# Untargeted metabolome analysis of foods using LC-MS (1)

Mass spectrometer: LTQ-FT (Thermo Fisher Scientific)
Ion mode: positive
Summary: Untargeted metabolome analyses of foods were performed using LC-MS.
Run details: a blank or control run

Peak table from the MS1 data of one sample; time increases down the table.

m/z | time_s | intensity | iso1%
1110.396 | 3315 | 2.7e3 | -
690.484 | 3321 | 2.7e3 | -
325.210 | 3325 | 2.6e3 | -
266.232 | 3327 | 2.5e3 | -
552.406 | 3329 | 2.4e3 | -
249.206 | 3333 | 3.7e3 | -
690.516 | 3335 | 3.5e3 | -
1380.956 | 3337 | 2.5e3 | -
394.598 | 3341 | 2.3e3 | -
249.206 | 3345 | 3.8e3 | -
378.248 | 3345 | 2.7e3 | -
690.501 | 3347 | 3.6e3 | -
789.140 | 3347 | 2.3e3 | -
552.401 | 3347 | 2.3e3 | -
394.578 | 3349 | 2.4e3 | -
325.210 | 3349 | 2.2e3 | -
613.783 | 3351 | 3.4e3 | -
279.159 | 3351 | 2.5e3 | -
613.806 | 3353 | 2.9e3 | -
460.350 | 3361 | 2.1e3 | -
266.232 | 3363 | 2.6e3 | -
249.206 | 3365 | 4.0e3 | -
552.414 | 3367 | 2.9e3 | -
424.933 | 3367 | 2.3e3 | -
392.287 | 3373 | 3.8e3 | -
1110.416 | 3373 | 2.7e3 | -
279.159 | 3373 | 2.2e3 | -
613.788 | 3375 | 3.8e3 | -
690.505 | 3375 | 3.7e3 | -
424.940 | 3377 | 2.2e3 | -
1380.982 | 3379 | 2.7e3 | -
552.423 | 3379 | 2.6e3 | -
290.196 | 3379 | 2.6e3 | -
394.586 | 3379 | 2.4e3 | -
371.224 | 3379 | 2.3e3 | -
520.085 | 3379 | 2.1e3 | -
613.797 | 3383 | 3.8e3 | -
690.518 | 3385 | 3.5e3 | -
376.233 | 3387 | 2.6e3 | -
198.185 | 3389 | 2.9e3 | -
